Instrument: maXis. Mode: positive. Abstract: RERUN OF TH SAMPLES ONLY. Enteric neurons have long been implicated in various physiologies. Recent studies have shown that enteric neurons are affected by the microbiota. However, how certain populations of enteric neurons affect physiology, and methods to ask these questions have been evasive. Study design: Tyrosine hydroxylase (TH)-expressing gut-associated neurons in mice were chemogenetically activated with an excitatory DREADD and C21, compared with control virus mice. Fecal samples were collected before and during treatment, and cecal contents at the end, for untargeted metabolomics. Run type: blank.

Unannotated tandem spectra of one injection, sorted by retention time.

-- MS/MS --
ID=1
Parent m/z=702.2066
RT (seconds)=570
149.0437   2536 | 223.0628   4565 | 285.0085   2846 | 299.0625   3833 | 341.0166   3733 | 355.0716   9999 | 356.0696   3733 | 357.0669   2768 | 359.0281   3999 | 429.0875   3217

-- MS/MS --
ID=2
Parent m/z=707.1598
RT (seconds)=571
149.0454   190 | 223.0610   191 | 299.0623   218 | 346.7896   157 | 355.0686   340 | 356.0760   157 | 357.0669   298 | 358.0712   202 | 431.0876   265 | 707.1698   9999

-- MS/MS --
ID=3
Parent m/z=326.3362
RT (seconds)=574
74.0600   345 | 116.9720   612 | 233.8995   827 | 235.8914   487 | 238.8760   642 | 243.8851   668 | 263.8885   396 | 284.3309   1017 | 326.3403   9999

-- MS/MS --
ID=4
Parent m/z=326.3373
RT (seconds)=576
74.0585   533 | 115.9635   1102 | 191.0697   409 | 192.8697   503 | 212.8769   456 | 238.8824   594 | 243.8799   955 | 245.8809   473 | 261.8918   632 | 326.3415   9999

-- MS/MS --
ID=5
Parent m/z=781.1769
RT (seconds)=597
223.0624   444 | 285.0124   348 | 299.0607   564 | 355.0702   902 | 356.0704   714 | 357.0691   1001 | 359.0271   548 | 372.1051   343 | 431.0836   343 | 781.1875   9999

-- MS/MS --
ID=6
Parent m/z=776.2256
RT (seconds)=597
223.0641   3735 | 281.0503   2217 | 285.0097   2470 | 299.0610   4731 | 355.0694   9999 | 356.0693   3108 | 357.0692   2317 | 359.0278   4362 | 371.1018   4758 | 429.0901   3100

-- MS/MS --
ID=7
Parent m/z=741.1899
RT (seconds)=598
149.0446   4746 | 167.0547   2900 | 225.0418   2729 | 239.0932   3010 | 281.0503   6371 | 299.0618   9999 | 300.0630   2673 | 341.0153   3022 | 359.0288   7006 | 415.0356   4377

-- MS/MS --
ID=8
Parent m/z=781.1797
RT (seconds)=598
223.0682   439 | 299.0642   635 | 300.0622   439 | 355.0706   1792 | 356.0669   570 | 357.0657   1177 | 359.0271   556 | 361.0232   540 | 373.0987   672 | 781.1880   9999

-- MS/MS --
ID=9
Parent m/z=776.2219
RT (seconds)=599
223.0628   3354 | 281.0486   1808 | 285.0080   2484 | 299.0610   3066 | 355.0699   9999 | 356.0688   3496 | 357.0656   2158 | 359.0274   3703 | 371.1016   3344 | 429.0894   2666

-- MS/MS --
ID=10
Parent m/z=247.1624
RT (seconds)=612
83.0585   576 | 107.0570   553 | 124.0857   9999 | 125.0896   1321 | 135.9695   474 | 148.0857   2881 | 165.1122   723 | 212.8786   497

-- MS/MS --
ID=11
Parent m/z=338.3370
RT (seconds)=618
83.0848   6484 | 95.0846   6161 | 97.1006   9999 | 107.0844   5297 | 109.0996   5917 | 114.0906   4499 | 121.1018   6161 | 135.1156   5068 | 149.1313   4484 | 338.3420   4987

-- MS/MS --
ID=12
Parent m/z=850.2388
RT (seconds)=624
223.0621   2646 | 285.0100   1367 | 299.0599   2959 | 355.0692   9999 | 356.0691   3335 | 357.0681   2066 | 359.0282   2644 | 371.1003   3608 | 372.1015   1550 | 429.0888   2724
